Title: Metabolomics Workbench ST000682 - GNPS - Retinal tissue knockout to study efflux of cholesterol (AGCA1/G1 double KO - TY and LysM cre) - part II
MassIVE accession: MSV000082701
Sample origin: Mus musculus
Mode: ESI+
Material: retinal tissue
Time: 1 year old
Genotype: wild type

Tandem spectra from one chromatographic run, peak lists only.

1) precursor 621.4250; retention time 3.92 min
strong (>30%): 500.379 621.427
medium (5-30%): 59.063 402.326 423.241 423.339 483.353 500.447
weak (<5%): 385.299 402.380 402.403 406.369 419.345 423.295 465.388 465.412 500.240 500.419

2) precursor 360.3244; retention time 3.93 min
strong (>30%): 163.074 360.320
medium (5-30%): 319.154 319.180 319.262
weak (<5%): 105.034 145.101 149.133 203.185 232.961 245.228 275.277 301.131 319.125 319.299 343.169

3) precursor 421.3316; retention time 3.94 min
strong (>30%): 360.325 381.337 399.347 416.271 421.328
medium (5-30%): 59.062 163.076 199.078 301.146 319.272 349.312 360.180 399.247 399.301 399.375 416.302 416.366 416.387

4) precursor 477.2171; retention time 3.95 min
strong (>30%): 229.000 399.341 421.331 435.169
medium (5-30%): 143.117 165.031 183.040 319.260 360.318 381.328 399.250 416.227 416.281 416.372 420.958 421.238 421.282 477.214

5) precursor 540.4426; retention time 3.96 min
strong (>30%): 478.386
medium (5-30%): 165.090 191.106 235.094 253.105 271.117 421.331 435.173 523.402
weak (<5%): 149.096 207.102 209.118 211.097 399.338 461.390 476.875 477.232 477.377

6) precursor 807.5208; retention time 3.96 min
strong (>30%): 478.388 523.397 540.429
medium (5-30%): 165.091 191.106 235.098 253.110 271.118 421.324 435.167
weak (<5%): 189.089 211.099 416.276 436.168 477.349 477.398 505.421 522.418

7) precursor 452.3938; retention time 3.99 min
strong (>30%): 174.148 239.148 435.367
medium (5-30%): 59.063 133.085 151.097 156.137 177.117 417.329 417.347 434.409
weak (<5%): 149.026 163.152 195.120 279.982 399.325 420.411 435.225

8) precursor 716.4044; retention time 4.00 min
strong (>30%): 452.374 716.406
medium (5-30%): 177.091 239.150 391.284 435.368
weak (<5%): 149.024 167.031 174.149 326.343 452.263 452.301 503.292 575.432 575.452 699.397 699.544 714.125

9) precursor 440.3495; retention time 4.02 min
strong (>30%): 430.390
medium (5-30%): 174.148 297.279 303.291 338.343
weak (<5%): 156.139 321.319 430.241

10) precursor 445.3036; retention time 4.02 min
strong (>30%): 430.386
medium (5-30%): 174.148 297.279 303.290 338.346 445.306
weak (<5%): 156.138 430.241 440.278 440.321 440.344

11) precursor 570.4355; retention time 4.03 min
strong (>30%): 177.091 430.390 445.307 570.443
medium (5-30%): 297.283 303.297 338.344 371.209 440.352 445.231 445.357
weak (<5%): 133.066 133.085 174.151 301.141 430.239 440.331 440.368

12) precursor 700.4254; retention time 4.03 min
strong (>30%): 177.091 430.389 445.304 570.438 700.427
medium (5-30%): 297.284 303.291 338.342 371.199 440.357
weak (<5%): 133.064 371.216 440.337 445.379 482.260 570.320 570.519 659.274

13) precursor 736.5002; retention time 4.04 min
strong (>30%): 700.432
medium (5-30%): 177.090 430.390 445.307 482.257 570.441 700.529 736.511
weak (<5%): 59.064 264.099 303.290 338.336 371.214 440.290 495.405 570.378 665.497 700.588

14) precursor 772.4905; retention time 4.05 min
strong (>30%): 219.174 761.487
medium (5-30%): 744.460 772.490
weak (<5%): 179.106 184.072 688.393

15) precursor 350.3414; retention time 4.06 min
strong (>30%): 326.342 350.341
medium (5-30%): 256.264
weak (<5%): 309.229

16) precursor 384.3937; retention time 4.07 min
strong (>30%): 326.342 350.342
medium (5-30%): 59.064 256.262 309.228 367.271 367.359
weak (<5%): 59.052 151.098 175.134 302.145 350.192 350.244 367.328

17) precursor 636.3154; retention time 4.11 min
strong (>30%): 492.406 619.293
medium (5-30%): 363.170 419.234 427.323 475.298 492.351 636.316
weak (<5%): 251.044 307.107 340.337 357.162 357.303 427.192 427.236 427.283 427.359 492.271

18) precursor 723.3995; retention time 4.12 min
strong (>30%): 619.291 723.400
medium (5-30%): 59.063 492.407 636.321
weak (<5%): 274.087 292.104 363.176 419.238 475.309 492.342 636.409 636.453

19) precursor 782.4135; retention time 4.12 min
strong (>30%): 782.415
medium (5-30%): 619.294 723.399
weak (<5%): 274.092 292.103 413.268 475.300 492.400 521.520 636.320 636.434 723.508

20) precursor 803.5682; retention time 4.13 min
strong (>30%): 413.266 782.414
medium (5-30%): 619.296 723.399

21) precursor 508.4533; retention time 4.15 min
strong (>30%): 371.316
medium (5-30%): 241.182 259.190 388.346 458.420 508.458
weak (<5%): 118.124 147.067 357.303 491.424

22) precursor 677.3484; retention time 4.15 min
strong (>30%): 371.316 677.348
medium (5-30%): 59.063 241.179 259.190 388.350 458.418 491.433 508.434 508.463
weak (<5%): 371.197 391.367 458.343 458.368 491.277 508.337 508.406 508.487

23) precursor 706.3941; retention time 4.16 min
strong (>30%): 371.317 677.348 677.505 706.395
medium (5-30%): 88.114 259.193 458.416 508.457
weak (<5%): 241.185 388.350 409.374 491.282 491.426 508.409 579.539 677.421

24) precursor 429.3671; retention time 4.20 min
strong (>30%): 59.063 325.325 429.371
medium (5-30%): 307.302 325.160 325.196 325.216 325.237 325.268 412.348
weak (<5%): 242.114 242.185 267.154 280.168 295.253 308.208 308.243 362.327

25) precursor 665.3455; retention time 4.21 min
strong (>30%): 237.163 429.241 665.349
medium (5-30%): 119.087 133.065 235.147 279.123 325.328 411.180 429.186 429.324 429.371 441.191
weak (<5%): 307.120 413.193 531.270 531.288 545.247

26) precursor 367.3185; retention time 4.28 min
strong (>30%): 88.113 367.319
medium (5-30%): 89.116 322.309
weak (<5%): 149.026 279.091 280.094 301.143 349.345

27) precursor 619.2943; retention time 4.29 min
strong (>30%): 367.262 367.319 619.297
medium (5-30%): 322.309 589.287
weak (<5%): 280.097 301.145 367.147 367.178 533.224 563.221

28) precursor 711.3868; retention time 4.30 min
strong (>30%): 619.293 711.389
medium (5-30%): 59.063 367.318 589.283 619.431 619.484
weak (<5%): 367.240 367.262 367.356 563.235 619.369

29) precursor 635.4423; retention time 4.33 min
strong (>30%): 577.387 594.423 594.468 635.437
medium (5-30%): 59.063 287.163 324.326 326.345 343.230 416.256 416.320 419.228 419.317 443.317
weak (<5%): 119.085 405.303 405.342 419.341

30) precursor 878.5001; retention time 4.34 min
strong (>30%): 693.487 878.496
medium (5-30%): 577.390 635.442 804.557 822.564
weak (<5%): 184.074 594.425 594.468

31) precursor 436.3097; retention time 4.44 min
strong (>30%): 396.395 436.313
medium (5-30%): 149.027 217.143 293.176 339.203 341.306 359.308 376.227 376.295 376.321 379.223 394.300 396.264 419.333
weak (<5%): 71.088 152.149 391.288

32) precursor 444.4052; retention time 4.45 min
strong (>30%): 394.300 396.395 436.307 444.410
medium (5-30%): 59.064 149.023 311.293 341.295 359.309 376.293 379.369 395.132 395.327 396.259 396.318 409.396 427.391 436.343

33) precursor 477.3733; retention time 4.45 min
strong (>30%): 394.297 436.316 444.407
medium (5-30%): 59.066 149.026 156.139 311.290 359.318 376.307 392.289 396.267 396.386 396.411 427.365 436.285 436.378 444.337 477.367

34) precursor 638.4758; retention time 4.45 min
strong (>30%): 301.141 621.309
medium (5-30%): 394.298 396.391 436.310 444.401 638.479
weak (<5%): 311.296 321.031 360.325 377.094 396.256 427.378 436.354 477.359 477.383 509.183

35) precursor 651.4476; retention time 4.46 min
strong (>30%): 301.141 621.308
medium (5-30%): 198.089 416.252 638.338 638.470
weak (<5%): 219.172 321.031 360.322 377.098 436.309 444.402 509.169 638.526

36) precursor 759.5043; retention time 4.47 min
strong (>30%): 338.341 675.671
medium (5-30%): 321.316 621.312
weak (<5%): 219.173 303.307 675.312 759.498

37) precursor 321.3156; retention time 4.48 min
strong (>30%): 55.056 149.132
medium (5-30%): 57.070 81.072

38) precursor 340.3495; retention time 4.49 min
strong (>30%): 338.342
medium (5-30%): 303.306 321.317 340.352

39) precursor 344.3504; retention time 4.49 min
strong (>30%): 338.341
medium (5-30%): 303.307 321.317 327.078 340.350 344.350
weak (<5%): 323.321

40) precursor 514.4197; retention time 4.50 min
strong (>30%): 338.343 360.323
medium (5-30%): 163.073 303.307 321.314 355.317 425.309 425.334 425.429
weak (<5%): 59.067 250.970 327.086 340.356 413.264 425.212 425.288

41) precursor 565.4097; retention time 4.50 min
strong (>30%): 338.343 360.325
medium (5-30%): 303.306 321.314 425.270 425.298 425.391 431.330 514.430 514.476
weak (<5%): 163.076 247.126 355.314 413.323 413.342 425.344 514.304 514.346

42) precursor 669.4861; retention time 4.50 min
strong (>30%): 338.340 360.326
medium (5-30%): 59.064 303.313 321.302 321.323 338.376 413.303 413.327 425.287 425.450 431.335 514.449 565.317 565.385 565.412 565.454
weak (<5%): 340.358

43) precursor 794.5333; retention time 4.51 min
strong (>30%): 679.362 774.508
medium (5-30%): 184.074
weak (<5%): 338.348 360.327

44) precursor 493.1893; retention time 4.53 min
strong (>30%): 417.161 473.223 493.191
medium (5-30%): 147.021 165.032 223.053 229.003 305.035 361.098 451.379
weak (<5%): 147.118 159.081 210.992 241.062 361.194

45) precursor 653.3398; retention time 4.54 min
strong (>30%): 605.315 643.291 653.334
medium (5-30%): 417.160 473.223 493.187 626.414 643.436
weak (<5%): 269.129 399.147 447.167

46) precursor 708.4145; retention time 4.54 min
strong (>30%): 605.317 643.292 708.417
medium (5-30%): 88.113 626.414 653.337
weak (<5%): 184.073 391.102 399.150 417.161 447.171 473.224 493.196 643.438 643.472 661.314 690.487

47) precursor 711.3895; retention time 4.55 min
strong (>30%): 708.418 708.497
medium (5-30%): 605.318 626.414 643.294 653.344 711.396
weak (<5%): 184.072 493.188 690.490 690.517

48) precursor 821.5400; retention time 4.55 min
strong (>30%): 708.416 708.494
medium (5-30%): 350.171 568.341 605.319 626.417 643.296 653.336 711.399 786.510 821.538
weak (<5%): 184.074 219.174 473.220 643.442 690.475 711.511 711.599

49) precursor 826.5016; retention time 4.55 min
strong (>30%): 708.415 708.495 786.501 821.534 826.495
medium (5-30%): 219.176 350.174 568.336 605.311 605.334 626.413 643.291 653.338 711.406
weak (<5%): 391.288 419.322 690.497 711.519

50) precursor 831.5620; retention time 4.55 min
strong (>30%): 708.418 708.500 786.509 826.501
medium (5-30%): 219.178 350.176 568.341 605.311 608.338 643.299 653.341 711.410 821.505 821.544
weak (<5%): 419.327 441.301 711.485 826.600

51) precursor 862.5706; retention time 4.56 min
strong (>30%): 708.421 826.501 862.569
medium (5-30%): 350.170 708.503 786.506 821.541 831.573
weak (<5%): 59.064 219.175 413.266 568.333 605.320 626.415 643.279 653.330 711.417 831.523

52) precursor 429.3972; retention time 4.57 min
strong (>30%): 109.103 393.368 411.381 427.248
medium (5-30%): 59.063 67.055 127.114 197.012 213.007 214.988 229.002 233.002 247.007 265.081 267.265 411.321 427.321 429.402

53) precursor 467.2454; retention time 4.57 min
strong (>30%): 393.370 411.384 427.254 429.247 467.242
medium (5-30%): 197.015 229.001 232.994 247.012 249.016 267.266 281.072 347.170 410.288 427.284 427.336 429.308 429.359

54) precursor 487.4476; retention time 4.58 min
strong (>30%): 393.378 411.381 427.258 429.241 467.245
medium (5-30%): 59.062 232.989 247.006 267.269 281.073 411.270 411.331 427.224 427.328 429.370 429.384 467.340 467.365

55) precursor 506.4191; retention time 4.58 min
strong (>30%): 88.115 411.383 427.255 429.236 467.245 506.418
medium (5-30%): 213.000 232.994 247.005 393.354 393.381 427.217 429.368 467.230 467.269 467.379 487.429 489.230

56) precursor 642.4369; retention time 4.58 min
strong (>30%): 509.185 621.310
medium (5-30%): 119.086 223.053 279.115 335.175 453.123 565.248 625.408 642.434
weak (<5%): 215.142 241.062 271.205 397.064 433.151 625.320

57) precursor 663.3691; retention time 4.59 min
strong (>30%): 509.185 621.309 625.407
medium (5-30%): 453.123 565.244 642.439 663.369
weak (<5%): 119.086 223.056 271.204 279.118 335.178 397.060 433.155 491.335 505.344 625.333 642.348

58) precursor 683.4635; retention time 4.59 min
strong (>30%): 509.185 621.305 623.315 625.410 683.462
medium (5-30%): 59.063 453.120 565.245 622.302 625.319 642.442 663.366
weak (<5%): 397.059 433.154 505.348 510.184 511.188 642.485

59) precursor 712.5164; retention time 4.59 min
strong (>30%): 509.183 621.310 623.312 625.403 683.460
medium (5-30%): 335.178 433.156 453.121 510.182 511.186 565.244 565.270 566.261 567.243 622.313 642.449 663.371 683.372

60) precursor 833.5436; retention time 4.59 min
strong (>30%): 509.184 621.313 623.317 625.408 683.457
medium (5-30%): 219.173 433.150 453.129 511.180 565.246 592.265 622.311 642.440 648.317 663.366 663.466 683.378 712.522

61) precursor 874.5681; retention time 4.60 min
strong (>30%): 621.312 625.405 683.459 833.542
medium (5-30%): 219.175 417.164 509.189 592.261 622.316 623.307 623.327 642.436 648.324 663.375 683.369 704.388 712.528 874.568

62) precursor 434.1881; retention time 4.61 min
strong (>30%): 149.023 417.157
medium (5-30%): 147.117 275.165 419.165 419.316
weak (<5%): 57.072 167.032 215.144 229.003 293.184 335.177 361.093

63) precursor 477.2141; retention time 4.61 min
strong (>30%): 417.160
medium (5-30%): 149.023 223.051 279.114 335.178 361.097 419.316
weak (<5%): 147.117 215.145 229.003 271.204 293.174 305.032 419.163

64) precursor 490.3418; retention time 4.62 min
strong (>30%): 417.160
medium (5-30%): 215.147 223.053 271.210 279.114 305.033 335.177 361.096 361.192 417.253 419.318 473.317
weak (<5%): 149.020 228.998 243.177 305.130 490.348

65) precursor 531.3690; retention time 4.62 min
strong (>30%): 417.159 473.317
medium (5-30%): 223.052 279.116 305.129 335.183 361.092 361.192 417.259 419.319
weak (<5%): 215.144 271.207 293.177 297.123 305.042 361.112 419.168 490.337

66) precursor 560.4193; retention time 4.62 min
strong (>30%): 417.159
medium (5-30%): 223.051 249.068 279.114 305.036 335.174 335.190 361.097 361.199 417.247 417.270 419.158 419.315 473.300 473.327 531.388 560.413
weak (<5%): 361.116

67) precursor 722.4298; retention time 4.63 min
strong (>30%): 453.122 509.185 621.311 722.426
medium (5-30%): 102.128 223.052 271.207 279.114 297.125 335.177 397.060 433.154 565.248
weak (<5%): 213.164 215.143 241.063 243.174 377.089

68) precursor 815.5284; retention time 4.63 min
strong (>30%): 621.311 722.424 750.505
medium (5-30%): 184.074 453.122 509.185 565.251
weak (<5%): 219.171 397.049 433.150 722.497 750.411 815.534

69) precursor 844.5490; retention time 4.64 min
strong (>30%): 621.302 722.426 750.509
medium (5-30%): 184.071 453.121 509.183 565.243 844.549
weak (<5%): 219.175 279.116 433.145 815.511 815.539 815.577

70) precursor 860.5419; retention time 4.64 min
strong (>30%): 621.311 722.423 750.508
medium (5-30%): 184.073 240.139 361.273 385.276 453.134 509.187 565.259 825.510 843.519 844.545 844.578 860.552
weak (<5%): 219.173 815.573 844.604

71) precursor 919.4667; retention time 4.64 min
strong (>30%): 621.310 722.424 750.508 919.456
medium (5-30%): 361.275 385.271 503.187 504.190 509.186 622.317 623.317 624.319 832.430 844.545 860.542
weak (<5%): 223.971 815.551 860.667

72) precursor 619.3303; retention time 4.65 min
strong (>30%): 453.116 509.186 565.248
medium (5-30%): 223.052 279.115 335.176 397.057
weak (<5%): 215.143 241.063 271.202 297.125

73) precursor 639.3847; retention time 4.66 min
strong (>30%): 509.183 510.187 566.249 622.311
medium (5-30%): 223.051 271.205 272.209 279.114 280.117 335.176 336.180 453.121 454.125 565.247 621.310 623.366 623.750 624.131

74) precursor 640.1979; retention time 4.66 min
strong (>30%): 510.188 511.190 567.252 623.315
medium (5-30%): 223.052 279.115 280.118 336.181 454.126 455.128 509.185 566.250 622.314
weak (<5%): 224.055 272.209 335.177 337.183 453.122
